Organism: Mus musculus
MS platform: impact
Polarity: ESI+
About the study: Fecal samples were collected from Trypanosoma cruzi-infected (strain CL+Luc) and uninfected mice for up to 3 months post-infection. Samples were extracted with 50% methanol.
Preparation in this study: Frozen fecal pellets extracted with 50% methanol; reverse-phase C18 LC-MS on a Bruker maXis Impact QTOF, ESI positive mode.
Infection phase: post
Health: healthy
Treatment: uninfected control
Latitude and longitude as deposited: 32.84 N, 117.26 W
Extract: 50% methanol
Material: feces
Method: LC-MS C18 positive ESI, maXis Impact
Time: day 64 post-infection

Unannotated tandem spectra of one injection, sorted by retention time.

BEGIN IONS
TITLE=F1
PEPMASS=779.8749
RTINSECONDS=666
490.313 100
701.475 97
175.138 94
716.149 88
439.277 83
701.815 81
467.306 72
577.377 70
468.297 70
447.295 69
505.333 68
389.254 68
432.277 67
667.460 66
702.143 65
737.507 64
117.096 63
352.214 63
716.484 63
99.084 60
764.858 56
679.470 54
519.334 52
461.295 52
667.794 50
504.326 50
374.734 49
438.286 49
END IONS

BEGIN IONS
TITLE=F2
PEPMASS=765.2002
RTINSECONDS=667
117.094 100
716.154 93
526.341 88
762.010 87
540.356 78
716.480 78
438.283 76
395.249 70
175.137 68
389.254 68
431.279 68
419.264 65
463.290 65
482.311 65
750.505 62
613.406 62
679.472 62
453.793 61
467.311 61
409.767 61
496.324 60
347.204 59
701.812 58
717.493 57
497.311 55
687.129 55
439.288 54
526.850 54
603.419 54
381.236 53
762.238 53
115.080 52
701.477 52
81.033 51
END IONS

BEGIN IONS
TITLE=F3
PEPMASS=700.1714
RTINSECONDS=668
696.958 100
696.710 73
697.466 49
505.335 48
409.268 47
697.218 45
389.252 42
489.323 36
402.262 36
117.095 35
431.283 34
438.287 34
433.278 32
547.364 31
447.290 30
373.239 30
431.784 29
467.309 29
460.302 27
380.245 26
99.084 26
549.365 26
697.716 25
491.317 25
157.123 23
496.329 23
621.418 23
375.235 22
END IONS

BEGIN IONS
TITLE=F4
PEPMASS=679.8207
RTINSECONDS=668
409.267 100
438.288 90
467.309 87
677.705 77
447.291 70
496.328 70
677.455 68
389.252 67
677.949 66
467.812 65
380.247 56
117.094 55
554.372 54
438.792 45
563.377 45
313.203 43
496.833 43
175.135 40
505.333 39
678.216 36
380.746 32
351.224 29
409.774 28
371.240 28
621.419 27
525.350 26
390.255 25
677.789 25
468.310 25
448.298 24
495.327 24
525.852 23
157.108 22
466.304 22
487.319 22
322.201 21
END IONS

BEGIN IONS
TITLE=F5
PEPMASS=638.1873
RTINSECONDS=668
352.226 100
635.170 100
634.916 85
519.328 77
164.056 72
636.432 63
518.347 62
END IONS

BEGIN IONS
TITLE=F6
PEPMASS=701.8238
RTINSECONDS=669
460.299 100
431.280 86
665.441 81
679.462 76
389.249 76
375.235 71
380.248 70
409.267 68
447.293 63
467.308 62
438.289 61
433.280 61
491.319 61
496.327 61
489.319 60
621.417 57
547.365 56
402.257 55
505.334 54
607.403 54
371.243 53
117.094 53
563.371 50
460.808 47
END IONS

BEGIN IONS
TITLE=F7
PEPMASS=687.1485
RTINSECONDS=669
685.453 100
380.248 98
467.310 90
447.292 88
621.415 84
563.376 84
496.329 79
679.459 79
389.252 78
667.786 78
438.286 64
667.454 64
409.267 64
117.096 62
505.331 55
409.768 49
438.791 49
115.079 46
525.350 43
680.462 40
525.849 39
157.123 38
467.812 37
496.834 36
233.176 33
175.137 32
380.753 31
554.375 31
668.122 31
331.212 30
END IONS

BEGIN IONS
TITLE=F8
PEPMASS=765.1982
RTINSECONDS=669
117.095 100
762.013 79
497.322 76
526.343 73
686.799 72
555.369 65
737.496 65
447.292 65
158.098 64
381.238 63
468.309 63
409.272 61
526.841 59
497.819 58
525.847 57
467.311 56
701.475 56
739.473 56
410.257 54
468.800 54
761.766 54
505.339 53
679.458 52
380.248 50
716.146 50
687.476 50
417.264 49
389.251 49
175.137 48
439.781 47
554.372 46
701.816 45
333.194 45
END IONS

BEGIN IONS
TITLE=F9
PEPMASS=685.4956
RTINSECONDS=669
682.458 100
447.293 52
409.267 51
438.287 49
679.462 46
682.199 45
389.251 44
467.307 41
496.331 41
682.798 40
563.376 40
682.132 38
621.414 36
683.137 31
681.951 31
505.331 29
175.137 26
525.352 25
380.248 24
667.457 22
438.790 22
117.094 22
409.766 21
680.462 20
186.127 18
496.832 17
682.948 17
554.371 17
157.125 17
END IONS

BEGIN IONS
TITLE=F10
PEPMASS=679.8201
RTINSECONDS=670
467.312 100
438.289 99
496.331 84
447.293 82
409.265 77
380.246 69
677.706 67
409.770 58
525.348 57
389.252 56
117.094 55
496.832 52
505.335 51
467.810 44
371.240 43
438.790 42
351.228 40
175.136 39
677.951 39
186.128 38
313.201 38
563.372 36
677.449 35
525.853 34
157.109 34
583.894 33
554.872 31
380.750 30
583.393 28
621.418 27
342.222 26
233.177 25
331.210 23
351.726 21
554.370 20
526.357 20
END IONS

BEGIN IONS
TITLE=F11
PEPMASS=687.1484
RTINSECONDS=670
447.292 100
685.454 88
679.458 87
505.332 77
496.328 76
389.253 76
438.288 75
467.308 74
409.267 69
621.415 65
563.376 56
380.247 48
525.353 46
438.792 45
409.769 43
496.833 40
467.810 38
117.094 33
351.227 33
313.198 32
583.393 29
667.454 28
186.126 28
380.749 28
371.243 27
END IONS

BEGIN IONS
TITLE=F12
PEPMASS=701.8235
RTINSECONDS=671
438.288 100
431.281 84
467.309 82
433.275 79
489.319 75
460.301 75
679.456 74
389.250 71
409.267 71
447.292 69
375.236 65
496.326 63
402.260 63
563.375 56
491.316 55
518.340 54
665.443 54
607.401 53
380.250 47
END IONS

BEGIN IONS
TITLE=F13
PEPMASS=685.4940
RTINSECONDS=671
682.457 100
438.287 75
679.457 73
447.292 68
467.309 68
505.333 65
621.419 62
496.329 58
389.252 56
409.269 51
467.810 51
563.375 50
525.352 48
380.249 45
682.799 42
438.789 39
175.137 38
117.095 38
682.198 37
496.831 32
409.772 31
554.375 30
683.136 29
680.458 29
371.243 28
682.131 26
351.224 26
END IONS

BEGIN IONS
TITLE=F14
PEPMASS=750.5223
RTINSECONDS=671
701.816 100
701.483 95
438.285 76
417.266 75
686.799 74
504.329 69
702.142 69
475.306 66
687.137 64
737.502 63
446.287 62
186.126 56
562.864 56
621.412 55
679.464 54
563.374 51
505.330 49
533.353 47
157.126 46
702.483 45
731.169 44
511.335 43
467.308 43
496.329 41
395.249 41
447.289 39
402.260 38
424.272 38
620.412 38
749.019 37
389.242 37
END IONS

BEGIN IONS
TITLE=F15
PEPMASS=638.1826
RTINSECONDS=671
638.173 100
635.402 2
144.083 2
396.233 2
635.172 2
END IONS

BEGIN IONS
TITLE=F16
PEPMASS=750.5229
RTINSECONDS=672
447.294 100
687.135 94
504.330 81
701.477 79
702.143 77
563.380 73
701.814 72
117.094 72
475.309 68
686.802 63
687.469 63
505.333 61
389.247 59
533.346 59
446.283 58
679.458 54
737.497 53
417.264 47
562.373 47
453.291 46
438.287 45
467.813 44
591.389 44
419.261 42
496.334 41
511.335 40
467.313 38
475.811 38
405.253 37
738.494 37
549.363 37
END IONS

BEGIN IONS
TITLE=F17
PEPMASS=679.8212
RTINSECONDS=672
438.289 100
467.309 97
496.331 95
409.268 95
380.247 87
447.293 77
525.350 75
438.791 67
389.251 63
409.770 57
117.095 57
467.811 56
351.227 48
505.334 47
496.830 44
175.135 40
621.416 36
371.240 35
563.374 34
186.129 31
157.107 30
554.371 30
313.200 29
677.455 29
583.392 27
390.255 27
233.178 27
439.292 22
342.225 22
429.287 22
677.700 22
525.855 21
400.263 21
351.729 20
545.368 20
603.409 20
END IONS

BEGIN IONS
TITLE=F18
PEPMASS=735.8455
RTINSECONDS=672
687.138 100
687.476 67
686.799 52
716.154 44
716.499 42
716.829 29
453.291 25
679.452 23
687.808 22
395.255 17
389.248 17
688.137 16
496.336 16
505.328 16
115.080 15
117.097 15
733.166 15
621.419 14
157.126 14
467.308 14
732.484 14
569.379 14
717.148 13
467.813 13
233.178 13
409.270 12
424.775 12
137.109 12
END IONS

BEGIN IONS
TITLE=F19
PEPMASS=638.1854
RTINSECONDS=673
635.408 100
395.241 93
424.275 90
619.404 73
END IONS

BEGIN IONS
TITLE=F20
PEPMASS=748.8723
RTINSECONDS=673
745.498 100
745.166 87
745.837 71
380.246 49
417.265 43
389.250 41
438.291 40
117.093 38
475.306 35
702.136 32
746.170 32
447.289 31
505.335 30
533.351 30
701.812 30
446.284 29
409.268 28
463.287 28
737.498 27
746.507 26
504.325 26
701.476 26
637.423 25
467.308 25
621.419 24
424.270 24
591.385 23
409.774 23
431.283 23
496.340 22
175.137 22
END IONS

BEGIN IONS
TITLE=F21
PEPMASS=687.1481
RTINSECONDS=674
685.452 100
447.291 68
679.458 64
409.269 58
438.289 55
467.309 54
496.331 54
389.251 45
621.415 45
380.249 45
505.335 41
563.376 38
525.350 32
467.812 30
117.095 28
438.791 26
554.370 26
496.832 25
186.127 25
351.225 24
525.852 23
END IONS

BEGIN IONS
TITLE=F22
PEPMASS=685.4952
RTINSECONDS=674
447.293 100
679.460 95
409.267 90
467.309 88
496.328 80
438.288 68
505.335 67
621.419 67
389.251 66
525.352 59
563.373 56
380.247 52
117.095 42
438.791 41
409.771 41
525.853 39
496.830 35
554.369 32
186.127 30
351.226 29
380.750 29
467.812 27
554.874 27
313.199 26
680.465 26
682.459 26
331.212 26
583.391 25
564.374 25
448.296 25
175.135 24
END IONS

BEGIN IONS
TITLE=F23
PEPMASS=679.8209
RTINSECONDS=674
438.289 100
409.269 89
467.310 85
447.293 73
389.252 70
496.331 64
380.248 56
525.350 53
467.811 44
438.790 44
505.335 44
351.227 42
313.200 38
554.374 37
496.833 36
409.771 33
117.094 32
371.241 32
563.371 29
175.135 28
525.854 28
621.417 26
331.211 24
157.108 21
186.126 21
554.873 20
583.391 19
157.126 19
233.180 18
351.728 18
380.749 18
583.894 17
468.312 17
439.287 16
410.267 16
487.324 16
END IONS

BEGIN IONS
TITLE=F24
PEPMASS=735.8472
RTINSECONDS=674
687.139 100
686.796 83
687.469 82
482.314 47
438.293 42
447.290 40
621.413 36
716.150 34
424.274 34
467.306 33
453.292 33
389.252 33
709.463 33
687.806 32
535.336 31
175.136 30
117.095 30
395.259 30
716.815 30
511.336 29
679.462 28
157.126 27
380.246 26
496.330 26
186.128 24
419.262 24
651.430 24
489.321 24
563.384 23
525.347 23
733.164 23
END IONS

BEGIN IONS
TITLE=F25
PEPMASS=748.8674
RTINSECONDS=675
745.505 100
745.837 72
745.171 65
504.329 52
687.144 50
686.800 44
447.293 44
409.271 38
746.172 37
475.306 36
438.288 34
505.336 34
563.382 33
467.310 33
746.501 33
679.455 32
701.485 31
701.815 31
389.250 30
533.352 29
446.290 29
388.246 28
504.824 28
562.371 27
99.084 26
621.415 26
562.872 25
695.462 25
115.079 23
463.290 22
87.049 22
482.312 21
END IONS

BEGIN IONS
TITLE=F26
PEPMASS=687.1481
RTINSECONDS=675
685.454 100
679.458 65
409.269 64
438.288 61
621.417 58
467.309 57
447.294 55
505.332 52
389.251 51
496.329 49
380.247 48
525.349 45
563.374 42
467.813 34
554.371 29
438.791 28
496.832 28
351.226 27
END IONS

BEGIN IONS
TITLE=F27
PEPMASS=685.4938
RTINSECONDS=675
438.288 100
409.269 99
447.293 97
679.458 93
621.418 88
467.308 86
389.250 72
563.378 68
380.247 67
505.333 66
467.811 63
496.329 62
525.352 56
496.832 53
409.771 50
117.096 49
438.790 44
525.852 41
680.463 37
175.137 36
554.373 33
157.108 31
622.419 30
186.127 28
END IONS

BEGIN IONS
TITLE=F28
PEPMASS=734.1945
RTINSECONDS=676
686.805 100
687.143 86
687.476 55
731.160 49
730.827 43
389.252 40
117.095 37
453.292 29
447.296 29
679.453 29
419.261 29
621.423 28
395.255 27
511.331 26
505.335 26
525.350 25
731.496 24
593.383 24
540.358 24
651.433 23
438.293 22
687.811 22
233.181 21
424.273 21
424.774 20
380.750 19
453.798 19
554.368 19
99.085 19
688.139 19
END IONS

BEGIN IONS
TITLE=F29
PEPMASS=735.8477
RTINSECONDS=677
687.135 100
686.801 71
453.297 50
687.473 49
482.318 41
424.273 41
395.252 39
467.310 38
117.096 38
733.238 37
419.258 36
438.287 34
409.267 34
679.462 33
569.377 31
505.331 29
447.291 28
733.740 27
535.344 26
511.332 26
525.352 25
563.376 25
651.420 25
380.243 25
389.248 25
477.308 25
621.411 24
175.137 23
496.332 23
END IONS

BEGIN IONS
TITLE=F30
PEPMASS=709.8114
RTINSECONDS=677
687.137 100
686.800 90
687.473 76
687.805 38
706.482 24
706.151 21
706.815 18
688.136 15
707.473 13
707.965 10
707.722 10
707.150 9
708.217 7
688.473 5
END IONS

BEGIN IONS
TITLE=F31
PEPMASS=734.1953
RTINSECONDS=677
687.139 100
686.804 68
453.296 62
687.474 58
424.275 51
679.458 42
540.359 41
731.162 41
438.290 41
395.253 39
117.095 37
467.307 32
380.244 32
482.310 31
460.307 29
511.335 29
157.109 28
419.263 26
731.500 26
489.321 25
730.834 25
447.294 24
496.334 24
389.252 23
431.285 23
END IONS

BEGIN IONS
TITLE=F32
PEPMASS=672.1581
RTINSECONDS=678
670.443 100
175.137 78
563.378 70
117.094 61
115.079 58
389.252 56
137.112 53
108.090 53
505.341 51
157.126 48
233.177 45
670.210 44
99.085 41
447.305 39
429.284 27
144.081 26
668.431 25
668.786 24
255.156 23
331.206 23
424.272 22
533.333 22
656.202 22
504.337 21
482.318 21
669.951 21
133.088 20
439.279 20
448.300 20
497.314 20
87.048 20
511.842 20
END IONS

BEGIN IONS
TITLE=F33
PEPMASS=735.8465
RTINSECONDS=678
687.135 100
733.235 91
424.270 69
395.254 68
482.316 65
733.487 61
686.804 61
438.291 55
687.471 54
453.297 50
409.267 50
505.335 49
447.289 49
621.418 47
709.471 47
438.792 46
117.094 45
467.310 44
679.458 43
511.337 39
361.222 38
496.328 38
419.261 38
732.989 37
453.795 37
598.394 36
366.232 36
563.376 36
540.353 35
540.859 34
END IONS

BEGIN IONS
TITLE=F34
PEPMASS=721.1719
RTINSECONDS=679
701.476 100
701.816 82
718.972 68
447.295 56
132.107 51
718.722 50
389.253 45
719.229 41
563.374 40
718.472 39
380.249 38
679.462 36
438.292 35
467.316 35
703.229 35
703.475 32
175.135 32
719.479 32
496.326 31
351.222 31
547.365 30
375.235 29
117.094 28
409.265 28
621.420 28
157.128 28
233.177 27
702.143 27
END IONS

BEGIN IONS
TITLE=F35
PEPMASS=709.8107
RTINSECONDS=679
687.138 100
686.803 82
706.485 77
687.471 62
706.150 53
706.817 52
687.806 30
707.150 21
707.483 14
707.720 12
707.970 11
688.142 10
708.215 7
688.476 4
END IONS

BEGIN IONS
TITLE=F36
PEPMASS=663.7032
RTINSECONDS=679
660.432 100
660.179 72
468.304 63
660.692 54
519.327 54
661.444 51
158.969 49
490.307 47
661.946 46
432.278 44
606.400 43
504.831 42
649.191 41
395.259 41
157.126 40
439.278 35
END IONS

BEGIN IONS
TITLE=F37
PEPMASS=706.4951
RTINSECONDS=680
687.136 100
686.803 87
687.471 62
703.224 35
703.475 33
687.805 23
703.724 21
702.973 16
703.977 11
702.817 9
703.152 9
688.138 9
409.270 6
496.330 4
679.460 4
702.487 3
704.226 3
447.292 3
691.969 3
175.136 3
685.954 3
351.223 3
467.304 3
END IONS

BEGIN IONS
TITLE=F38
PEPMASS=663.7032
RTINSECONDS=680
660.193 100
660.436 77
661.447 55
660.943 52
591.391 47
660.679 46
191.130 45
555.355 40
447.298 39
482.320 31
405.239 31
662.124 30
534.342 30
438.786 29
END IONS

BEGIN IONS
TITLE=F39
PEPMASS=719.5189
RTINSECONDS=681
716.826 100
716.487 92
716.152 63
679.460 52
431.282 50
460.302 48
717.488 48
505.335 47
525.349 45
703.219 41
447.295 39
518.348 39
621.416 39
389.253 39
467.812 35
467.312 33
701.810 33
99.084 32
701.482 32
438.283 31
687.473 31
665.452 30
433.277 30
380.244 29
END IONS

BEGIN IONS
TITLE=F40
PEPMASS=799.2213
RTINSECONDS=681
799.211 100
438.290 3
496.335 3
525.350 3
380.249 3
554.383 2
750.180 2
686.813 2
175.136 2
117.095 2
735.492 2
735.824 2
157.124 2
795.543 2
721.160 2
99.085 2
389.252 2
563.373 2
467.808 1
784.536 1
351.223 1
244.169 1
736.169 1
750.510 1
467.309 1
490.309 1
505.334 1
706.150 1
583.892 1
157.109 1
497.324 1
612.418 1
737.497 1
342.224 1
687.135 1
END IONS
